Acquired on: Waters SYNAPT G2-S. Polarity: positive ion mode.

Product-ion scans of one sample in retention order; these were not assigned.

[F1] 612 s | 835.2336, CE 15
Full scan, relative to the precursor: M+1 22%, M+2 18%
**MAJOR (above 10% of base peak)** 835.2385,431.0891,358.0651,357.0665,357.0591,356.0705,355.0699,343.0139,342.0189,284.0505,281.0479,266.9987,222.0836,221.0851

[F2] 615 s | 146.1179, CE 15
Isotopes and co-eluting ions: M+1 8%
**MAJOR (above 10% of base peak)** 146.1171,136.9326,134.1640,131.0629,131.0361,125.0449,119.1611,116.0044,110.9126,109.9934,108.1246,107.0240,103.0529,100.1024

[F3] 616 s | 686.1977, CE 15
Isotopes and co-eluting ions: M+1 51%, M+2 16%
**MAJOR (above 10% of base peak)** 432.0863,431.0878,430.0905,356.0714,344.0210,343.0126,342.0202,341.0204,341.0129,282.0514,266.9978,221.0832,208.0316,207.0309

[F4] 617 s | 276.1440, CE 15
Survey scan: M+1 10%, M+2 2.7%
**MAJOR (above 10% of base peak)** 240.1702,229.1899,204.1291,201.0468,201.0423,198.9220,192.1674,183.0364,178.0793,166.0733,116.0482
**MINOR (below 10%)** 232.0737,214.0528,206.1331

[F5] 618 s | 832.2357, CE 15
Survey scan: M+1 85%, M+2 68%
**MAJOR (above 10% of base peak)** 832.2340,429.0871,415.0354,357.0722,356.0695,355.0678,341.0172,282.0511,281.0499,266.9981,222.0857,221.0843,207.0311,147.0649

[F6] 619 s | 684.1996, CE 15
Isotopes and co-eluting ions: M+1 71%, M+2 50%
**MAJOR (above 10% of base peak)** 431.0847,430.0868,429.0912,429.0818,356.0712,355.0696,343.0192,342.0200,341.0172,281.0540,266.9966,221.0842,207.0320,147.0667

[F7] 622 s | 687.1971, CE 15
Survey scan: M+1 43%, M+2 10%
**MAJOR (above 10% of base peak)** 430.0869,356.0656,344.0133,343.0161,342.0252,342.0144,341.0243,341.0124,281.0482,266.9993,221.0834,209.0273,207.0355,149.0464

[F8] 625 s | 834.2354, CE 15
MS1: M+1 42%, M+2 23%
**MAJOR (above 10% of base peak)** 834.2311,358.0704,357.0710,356.0743,356.0649,355.0679,341.0153,326.9675,283.0485,282.0509,281.0486,266.9972,222.0847,221.0840

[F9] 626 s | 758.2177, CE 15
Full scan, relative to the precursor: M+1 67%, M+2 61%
**MAJOR (above 10% of base peak)** 503.1085,429.0891,355.0702,342.0169,341.0160,326.9647,283.0478,282.0505,281.0504,266.9965,221.0842,207.0322,147.0657
**MINOR (below 10%)** 343.0161

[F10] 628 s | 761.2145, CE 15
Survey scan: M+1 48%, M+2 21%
**MAJOR (above 10% of base peak)** 761.2065,343.0155,341.0157,326.9689,284.0504,283.0543,283.0470,282.0553,282.0497,281.0548,281.0481,221.0819,207.0302,147.0655

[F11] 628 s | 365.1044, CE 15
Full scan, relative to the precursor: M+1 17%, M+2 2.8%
**MAJOR (above 10% of base peak)** 365.1016,347.0905,327.9633,326.9670,307.2416,302.2564,266.1908,236.1331,222.1245,192.1007,176.0888,171.9919,128.9527
**MINOR (below 10%)** 307.2723

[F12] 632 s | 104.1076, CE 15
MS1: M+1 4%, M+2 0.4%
**MAJOR (above 10% of base peak)** 104.1076

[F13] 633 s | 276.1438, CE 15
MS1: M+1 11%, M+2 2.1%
**MAJOR (above 10% of base peak)** 221.0192,201.0474,104.1081
**MINOR (below 10%)** 276.1475,221.1293,219.1452,199.0666,173.8218,144.1057,144.1012,129.0699,109.0654,103.0413

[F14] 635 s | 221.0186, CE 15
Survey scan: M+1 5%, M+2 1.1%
**MAJOR (above 10% of base peak)** 221.0161,207.0334,206.1936,193.1697,191.0007,179.8196,167.0849,163.0597,144.0647,138.9491,134.0913,120.9422,117.8526,102.9712

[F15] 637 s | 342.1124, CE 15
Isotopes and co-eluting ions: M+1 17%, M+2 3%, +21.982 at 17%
**MAJOR (above 10% of base peak)** 326.9670,241.2366,240.2332,209.0034,184.9679,182.9890,166.9560,164.9778,160.0526,159.0482,128.9553,125.0005,124.9476,104.1091

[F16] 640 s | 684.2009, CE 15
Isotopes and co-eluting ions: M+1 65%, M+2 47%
**MAJOR (above 10% of base peak)** 431.0870,430.0857,429.0875,400.9846,356.0687,355.0695,343.0147,342.0186,341.0170,324.9854,281.0501,266.9984,221.0842,207.0323

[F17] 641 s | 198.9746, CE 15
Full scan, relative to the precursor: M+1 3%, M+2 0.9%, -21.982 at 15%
**MAJOR (above 10% of base peak)** 191.8783,188.0828,184.9445,184.0941,181.1714,163.0851,158.0111,154.0644,138.9512,113.0008,107.0762

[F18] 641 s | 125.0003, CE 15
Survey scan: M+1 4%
**MAJOR (above 10% of base peak)** 107.0592

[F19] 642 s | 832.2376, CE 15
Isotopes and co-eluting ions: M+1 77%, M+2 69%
**MAJOR (above 10% of base peak)** 357.0640,356.0699,355.0686,341.0167,282.0526,281.0500,267.0001,221.0848,207.0336,147.0666
**MINOR (below 10%)** 832.2372,429.0864,326.9647,266.9942

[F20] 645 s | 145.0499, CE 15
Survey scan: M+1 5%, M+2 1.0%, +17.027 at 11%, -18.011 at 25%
**MAJOR (above 10% of base peak)** 141.6768,112.0201,110.0590

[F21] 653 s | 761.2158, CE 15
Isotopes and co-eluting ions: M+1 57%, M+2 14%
**MAJOR (above 10% of base peak)** 505.1113,431.0923,417.0319,343.0139,342.0179,341.0158,328.9611,283.0475,282.0499,281.0515,222.0860,221.0861,207.0327,147.0668

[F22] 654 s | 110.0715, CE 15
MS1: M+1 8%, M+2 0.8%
**MAJOR (above 10% of base peak)** 110.0736

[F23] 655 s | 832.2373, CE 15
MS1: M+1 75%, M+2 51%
**MAJOR (above 10% of base peak)** 832.2353,415.0349,357.0661,356.0708,355.0685,341.0174,326.9662,282.0528,281.0511,266.9980,221.0842,207.0321,147.0660
**MINOR (below 10%)** 429.0860

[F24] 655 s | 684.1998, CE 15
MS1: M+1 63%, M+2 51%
**MAJOR (above 10% of base peak)** 431.0872,430.0894,429.0866,355.0691,343.0191,343.0097,342.0191,341.0165,324.9854,281.0509,266.9974,221.0842,207.0323,147.0660

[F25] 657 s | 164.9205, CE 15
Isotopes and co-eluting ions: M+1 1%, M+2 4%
**MAJOR (above 10% of base peak)** 115.0537,110.0983

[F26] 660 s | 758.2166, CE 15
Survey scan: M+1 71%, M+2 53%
**MAJOR (above 10% of base peak)** 503.1060,429.0882,415.0320,355.0712,342.0170,341.0179,326.9654,283.0489,282.0521,281.0502,266.9992,221.0838,207.0316,147.0653

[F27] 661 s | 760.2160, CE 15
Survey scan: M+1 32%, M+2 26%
**MAJOR (above 10% of base peak)** 416.0377,356.0717,342.0171,341.0167,326.9646,283.0539,283.0476,282.0555,282.0501,281.0502,221.0848,207.0313,149.0466,147.0656

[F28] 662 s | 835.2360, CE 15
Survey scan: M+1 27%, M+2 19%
**MAJOR (above 10% of base peak)** 358.0697,357.0682,356.0708,355.0688,343.0163,342.0179,341.0179,283.0484,282.0522,281.0504,268.9988,221.0857,207.0297,147.0652

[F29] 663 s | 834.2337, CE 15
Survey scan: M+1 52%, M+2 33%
**MAJOR (above 10% of base peak)** 358.0682,357.0674,356.0716,355.0686,341.0171,283.0498,282.0553,282.0486,281.0510,267.9980,266.9978,222.0836,221.0839,147.0657

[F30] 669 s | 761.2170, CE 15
**MAJOR (above 10% of base peak)** 761.2195,417.0322,356.0710,343.0158,342.0165,341.0186,324.9858,283.0502,283.0405,282.0523,281.0488,222.0862,221.0840,207.0332
